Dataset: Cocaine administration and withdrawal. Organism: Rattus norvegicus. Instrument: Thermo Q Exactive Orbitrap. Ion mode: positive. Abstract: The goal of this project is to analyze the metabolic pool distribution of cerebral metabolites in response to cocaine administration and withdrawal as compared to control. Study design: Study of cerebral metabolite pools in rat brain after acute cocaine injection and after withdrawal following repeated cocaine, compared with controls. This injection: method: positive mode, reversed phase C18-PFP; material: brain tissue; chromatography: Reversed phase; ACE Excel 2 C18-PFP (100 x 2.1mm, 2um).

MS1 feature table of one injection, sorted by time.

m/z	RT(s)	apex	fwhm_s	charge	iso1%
543.6	34	4.0e4	3	-	-
687.0	34	3.6e4	7	-	-
438.1	34	3.4e4	4	-	-
518.1	34	3.4e4	3	-	-
594.1	34	3.2e4	2	-	-
246.9	34	1.5e5	4	-	-
120.1	34	1.4e5	3	-	-
181.0	34	1.3e5	4	-	-
251.2	34	1.1e5	4	-	-
400.5	34	1.0e5	4	-	-
415.7	34	5.0e4	3	-	-
473.2	34	5.0e4	4	-	-
231.0	34	4.6e4	4	-	-
431.0	34	4.0e4	2	-	-
658.4	34	3.7e4	2	-	-
786.8	34	3.5e4	3	-	-
486.2	34	3.4e4	4	-	-
173.9	34	3.4e4	4	-	-
700.8	34	3.3e4	2	-	-
496.5	34	3.2e4	3	-	-
248.8	35	9.1e4	3	-	-
528.0	35	4.7e4	3	-	-
425.3	35	4.0e4	4	-	-
252.2	35	4.0e4	3	-	-
529.5	35	3.8e4	4	-	-
692.5	35	3.4e4	5	-	-
264.6	35	3.4e4	3	-	-
430.1	35	3.2e4	2	-	-
265.2	35	1.1e5	4	1	23
300.9	35	7.6e4	2	-	-
130.2	35	5.3e4	2	-	-
302.9	35	3.9e4	2	-	-
483.1	35	3.7e4	3	-	-
641.8	35	3.5e4	5	-	-
255.0	35	3.4e4	4	-	-
493.2	35	3.4e4	4	-	-
485.3	35	3.3e4	4	-	-
399.2	35	3.2e4	3	-	-
215.1	36	1.2e5	2	-	-
301.9	36	4.0e4	5	-	-
315.1	36	3.8e4	2	-	-
429.0	36	3.7e4	6	-	-
112.2	36	3.5e4	4	-	-
183.2	36	7.6e4	4	-	-
171.0	36	7.2e4	5	-	-
556.8	36	6.7e4	2	-	-
489.0	36	5.3e4	3	1	43
628.2	36	4.4e4	5	-	-
608.9	36	4.3e4	6	-	-
389.1	36	4.2e4	3	-	-
459.1	36	4.1e4	4	-	-
624.9	36	4.0e4	5	-	-
541.0	36	3.8e4	5	-	-
498.7	36	3.7e4	2	-	-
803.9	36	3.7e4	2	-	-
588.7	36	3.7e4	4	-	-
573.6	36	3.6e4	4	-	-
702.3	36	3.5e4	6	-	-
680.8	36	3.2e4	4	-	-
440.8	36	3.1e4	2	-	-
931.3	36	4.3e4	5	1	89
643.2	36	4.0e4	5	-	-
80.2	36	3.8e4	3	-	-
757.2	36	3.2e4	4	-	-
694.7	37	6.1e4	5	-	-
562.7	37	1.4e5	2	1	32
662.7	37	1.3e5	2	1	52
646.7	37	1.1e5	3	1	47
223.1	37	9.8e4	3	-	-
375.0	37	9.4e4	2	-	-
678.6	37	8.4e4	4	-	-
580.8	37	7.3e4	2	-	-
751.0	37	6.4e4	3	-	-
542.7	37	6.1e4	5	-	-
687.8	37	6.0e4	3	-	-
626.9	37	5.8e4	3	-	-
730.0	37	5.7e4	4	-	-
293.0	37	5.2e4	2	-	-
680.4	37	4.9e4	2	-	-
544.6	37	4.9e4	5	-	-
898.5	37	4.9e4	3	-	-
564.8	37	4.8e4	3	-	-
993.3	37	4.7e4	4	-	-
700.4	37	4.4e4	3	-	-
641.0	37	4.3e4	4	-	-
577.8	37	4.2e4	3	-	-
870.5	37	4.2e4	1	-	-
886.7	37	4.1e4	3	-	-
666.9	37	4.0e4	3	-	-
748.9	37	4.0e4	6	-	-
957.6	37	4.0e4	2	-	-
887.7	37	3.9e4	3	1	55
632.9	37	3.8e4	4	-	-
553.9	37	3.7e4	4	-	-
772.1	37	3.7e4	5	-	-
838.1	37	3.6e4	6	-	-
673.1	37	3.5e4	6	-	-
527.5	37	3.5e4	4	-	-
462.0	37	3.5e4	2	-	-
586.9	37	3.4e4	8	-	-
789.5	37	3.3e4	4	-	-
784.7	37	3.2e4	3	-	-
326.8	38	1.5e5	1	-	-
410.7	38	1.4e5	3	-	-
442.9	38	1.4e5	3	-	-
478.7	38	1.3e5	2	-	-
594.8	38	1.2e5	3	1	30
526.7	38	1.2e5	3	1	26
610.8	38	9.8e4	2	1	42
730.8	38	9.2e4	3	1	72
619.8	38	9.2e4	3	1	37
678.9	38	9.1e4	3	-	-
603.8	38	8.1e4	3	1	51
587.7	38	8.0e4	2	-	-
462.7	38	7.9e4	3	-	-
714.7	38	7.9e4	3	-	-
714.1	38	7.8e4	3	-	-
596.8	38	7.7e4	2	1	39
159.1	38	6.9e4	5	-	-
798.5	38	6.9e4	2	1	71
452.0	38	6.6e4	2	-	-
458.8	38	6.5e4	4	-	-
528.6	38	6.4e4	4	-	-
394.8	38	6.4e4	3	-	-
383.9	38	5.9e4	2	-	-
519.9	38	5.9e4	3	-	-
435.9	38	5.7e4	2	-	-
655.7	38	5.6e4	4	1	65
606.0	38	5.4e4	3	-	-
368.0	38	5.4e4	3	-	-
926.0	38	5.3e4	3	1	77
750.0	38	5.2e4	3	-	-
719.7	38	5.2e4	3	-	-
657.1	38	5.2e4	4	-	-
614.9	38	5.1e4	5	-	-
571.5	38	5.0e4	6	-	-
360.9	38	4.8e4	3	-	-
648.5	38	4.5e4	3	-	-
949.9	38	4.4e4	6	-	-
537.9	38	4.4e4	3	-	-
806.2	38	4.3e4	5	-	-
391.0	38	4.2e4	3	-	-
888.6	38	4.2e4	2	-	-
698.3	38	4.1e4	5	-	-
309.2	38	4.0e4	7	-	-
469.9	38	4.0e4	2	-	-
590.9	38	4.0e4	5	-	-
773.6	38	3.9e4	4	1	77
782.7	38	3.9e4	3	-	-
521.0	38	3.9e4	6	-	-
777.5	38	3.8e4	3	-	-
850.7	38	3.8e4	6	-	-
734.0	38	3.7e4	6	1	59
639.8	38	3.7e4	3	-	-
589.8	38	3.7e4	6	-	-
623.0	38	3.4e4	3	-	-
644.5	38	3.3e4	2	-	-
629.4	38	3.1e4	8	-	-
189.2	38	1.4e5	3	-	-
232.1	38	1.0e5	3	-	-
535.9	38	9.7e4	2	1	49
546.7	38	9.5e4	3	-	-
730.4	38	8.7e4	3	-	-
716.8	38	7.5e4	2	-	-
512.7	38	7.2e4	2	-	-
300.1	38	6.9e4	3	-	-
200.2	38	6.9e4	2	-	-
284.0	38	6.7e4	3	-	-
712.6	38	6.3e4	3	-	-
85.1	38	6.2e4	3	-	-
599.7	38	6.0e4	1	-	-
698.7	38	5.9e4	4	-	-
746.2	38	5.9e4	3	-	-
496.8	38	5.9e4	2	-	-
840.6	38	5.4e4	3	-	-
968.0	38	5.3e4	4	-	-
612.8	38	5.2e4	3	-	-
817.0	38	5.2e4	4	-	-
316.0	38	5.2e4	3	-	-
571.8	38	5.1e4	3	-	-
344.9	38	5.0e4	4	-	-
467.9	38	5.0e4	8	-	-
673.7	38	5.0e4	3	-	-
976.5	38	5.0e4	3	-	-
766.2	38	4.9e4	2	-	-
682.9	38	4.7e4	3	-	-
873.9	38	4.6e4	5	-	-
995.0	38	4.5e4	3	-	-
755.5	38	4.4e4	6	-	-
602.6	38	4.3e4	4	-	-
834.4	38	4.2e4	3	-	-
820.9	38	4.2e4	3	-	-
709.0	38	4.1e4	1	-	-
584.0	38	4.1e4	3	-	-
591.8	38	4.1e4	3	-	-
227.1	38	3.7e4	2	-	-
530.8	38	3.7e4	3	-	-
628.9	38	3.6e4	3	-	-
548.4	38	3.6e4	4	-	-
535.1	38	3.5e4	3	-	-
920.8	38	3.5e4	3	-	-
575.8	38	3.5e4	3	-	-
480.9	38	3.5e4	5	-	-
766.8	38	3.4e4	7	-	-
522.9	38	3.4e4	4	-	-
530.0	38	3.3e4	6	-	-
684.7	38	3.3e4	5	-	-
634.8	38	3.2e4	5	-	-
996.5	38	3.2e4	4	-	-
197.2	38	1.5e5	1	-	-
950.6	38	9.4e4	2	-	-
958.4	38	8.9e4	3	1	57
937.4	38	8.5e4	2	1	80
891.7	38	8.4e4	1	-	-
830.6	38	7.9e4	3	1	49
722.5	38	7.6e4	3	-	-
998.9	38	7.5e4	3	-	-
742.0	38	7.3e4	3	1	62
878.7	38	7.2e4	3	-	-
828.1	38	7.2e4	2	-	-
589.1	38	7.1e4	3	-	-
833.6	38	7.1e4	3	1	51
845.6	38	6.8e4	3	-	-
552.1	38	6.7e4	3	-	-
693.4	38	6.6e4	1	1	57
721.5	38	6.6e4	6	-	-
893.9	38	6.4e4	3	-	-
915.6	38	6.3e4	3	-	-
972.3	38	6.3e4	2	-	-
859.9	38	6.3e4	3	-	-
905.0	38	6.2e4	4	-	-
882.6	38	6.1e4	4	-	-
647.5	38	6.1e4	3	-	-
720.5	38	5.9e4	2	-	-
816.2	38	5.8e4	3	-	-
929.2	38	5.7e4	3	1	66
982.6	38	5.7e4	3	1	80
725.1	38	5.6e4	7	-	-
280.8	38	5.6e4	2	-	-
814.2	38	5.6e4	2	-	-
625.7	38	5.6e4	2	-	-
881.5	38	5.6e4	4	-	-
704.3	38	5.5e4	3	-	-
808.4	38	5.5e4	2	-	-
705.9	38	5.5e4	5	-	-
630.3	38	5.4e4	3	-	-
908.3	38	5.4e4	2	-	-
998.0	38	5.3e4	5	-	-
871.8	38	5.3e4	4	-	-
804.9	38	5.3e4	3	-	-
635.6	38	5.3e4	3	1	59
969.4	38	5.3e4	3	1	90
665.8	38	5.3e4	2	-	-
509.9	38	5.2e4	2	-	-
748.3	38	5.2e4	3	-	-
872.9	38	5.2e4	4	-	-
996.0	38	5.2e4	3	-	-
726.2	38	5.1e4	3	-	-
765.2	38	5.0e4	2	-	-
966.8	38	5.0e4	3	-	-
895.9	38	5.0e4	5	1	84
795.5	38	5.0e4	3	1	71
503.8	38	4.9e4	4	-	-
935.9	38	4.9e4	3	-	-
786.2	38	4.9e4	3	-	-
769.9	38	4.9e4	3	-	-
791.8	38	4.8e4	3	-	-
581.9	38	4.8e4	6	-	-
484.7	38	4.8e4	1	-	-
783.9	38	4.8e4	3	-	-
743.9	38	4.7e4	1	-	-
713.6	38	4.7e4	4	-	-
696.8	38	4.7e4	3	-	-
632.0	38	4.7e4	3	-	-
851.6	38	4.7e4	2	-	-
619.2	38	4.6e4	5	-	-
792.8	38	4.6e4	4	1	73
979.6	38	4.6e4	6	-	-
847.3	38	4.6e4	4	-	-
652.7	38	4.5e4	4	-	-
707.1	38	4.5e4	3	-	-
981.0	38	4.4e4	3	-	-
868.0	38	4.4e4	3	-	-
710.2	38	4.4e4	2	-	-
681.3	38	4.4e4	3	-	-
889.4	38	4.4e4	3	-	-
196.2	38	4.3e4	3	-	-
961.4	38	4.2e4	3	-	-
781.0	38	4.2e4	3	1	69
854.7	38	4.1e4	4	-	-
825.2	38	4.0e4	7	-	-
502.8	38	4.0e4	4	-	-
649.9	38	4.0e4	4	-	-
736.5	38	3.9e4	6	-	-
524.0	38	3.9e4	3	-	-
817.6	38	3.9e4	3	-	-
818.7	38	3.8e4	3	-	-
738.9	38	3.7e4	4	-	-
472.1	38	3.6e4	2	-	-
993.9	38	3.6e4	3	-	-
759.2	38	3.6e4	4	-	-
677.3	38	3.6e4	3	-	-
740.7	38	3.5e4	4	-	-
900.6	38	3.5e4	5	-	-
498.0	38	3.5e4	4	-	-
616.5	38	3.5e4	5	-	-
642.2	38	3.5e4	3	-	-
559.3	38	3.4e4	3	-	-
914.2	39	1.2e5	1	-	-
349.0	39	1.2e5	1	-	-
945.8	39	9.8e4	3	1	51
902.3	39	9.6e4	1	1	58
310.9	39	9.0e4	3	-	-
775.3	39	8.9e4	2	1	40
936.5	39	8.9e4	3	-	-
329.9	39	8.7e4	2	-	-
246.2	39	8.6e4	1	-	-
651.2	39	8.4e4	3	-	-
804.1	39	8.1e4	3	1	53
718.7	39	8.0e4	2	-	-
823.2	39	8.0e4	2	1	52
863.6	39	7.9e4	3	-	-
621.4	39	7.8e4	3	-	-
911.2	39	7.4e4	2	1	79
944.8	39	7.4e4	3	-	-
865.8	39	7.4e4	3	-	-
965.0	39	7.3e4	3	-	-
810.1	39	7.2e4	1	1	74
856.7	39	7.2e4	2	-	-
984.5	39	7.2e4	4	-	-
857.8	39	7.0e4	3	-	-
938.9	39	7.0e4	2	1	60
942.4	39	6.9e4	3	-	-
921.3	39	6.9e4	3	1	73
821.9	39	6.9e4	4	-	-
948.0	39	6.9e4	3	1	91
835.4	39	6.8e4	2	-	-
884.5	39	6.8e4	3	-	-
987.2	39	6.7e4	2	1	47
918.8	39	6.7e4	3	-	-
909.3	39	6.6e4	4	1	67
990.0	39	6.6e4	4	-	-
869.8	39	6.4e4	3	1	77
607.9	39	6.3e4	5	-	-
829.3	39	6.3e4	2	-	-
906.2	39	6.3e4	3	1	67
723.1	39	6.0e4	5	-	-
867.4	39	6.0e4	4	-	-
890.3	39	5.9e4	6	-	-
767.3	39	5.9e4	4	1	67
777.9	39	5.8e4	1	1	77
855.6	39	5.7e4	3	-	-
657.6	39	5.7e4	3	-	-
963.0	39	5.5e4	3	-	-
920.1	39	5.5e4	2	-	-
852.7	39	5.5e4	2	-	-
844.6	39	5.5e4	3	-	-
770.6	39	5.4e4	4	-	-
981.6	39	5.4e4	3	-	-
586.2	39	5.4e4	2	-	-
487.7	39	5.2e4	3	-	-
658.5	39	5.2e4	1	-	-
661.0	39	5.1e4	6	-	-
861.5	39	5.1e4	4	1	75
801.6	39	4.9e4	5	1	82
886.0	39	4.8e4	3	-	-
708.3	39	4.8e4	1	-	-
832.5	39	4.7e4	3	-	-
136.2	39	4.7e4	4	-	-
219.1	39	4.7e4	2	-	-
819.8	39	4.6e4	2	-	-
999.4	39	4.6e4	5	-	-
446.8	39	4.4e4	3	-	-
954.4	39	4.2e4	3	-	-
980.2	39	4.2e4	3	-	-
924.6	39	4.1e4	5	1	90
683.8	39	4.1e4	4	-	-
978.9	39	4.0e4	5	-	-
550.0	39	3.9e4	4	-	-
672.7	39	3.9e4	6	-	-
699.3	39	3.8e4	6	-	-
725.5	39	3.6e4	3	-	-
670.8	39	3.4e4	2	-	-
754.4	39	3.3e4	4	-	-
469.0	39	3.2e4	3	-	-
243.0	39	1.5e5	4	-	-
164.1	39	1.4e5	2	-	-
318.2	39	9.9e4	2	-	-
955.6	39	9.8e4	2	1	52
877.8	39	5.8e4	2	-	-
201.1	39	4.5e4	3	-	-
960.8	39	3.1e4	3	-	-
133.2	39	1.4e5	2	-	-
245.0	39	8.0e4	3	-	-
187.1	39	7.6e4	3	-	-
231.0	39	4.6e4	1	-	-
304.8	39	4.5e4	2	-	-
769.5	39	3.5e4	5	-	-
134.2	40	1.4e5	3	-	-
340.8	40	8.7e4	2	-	-
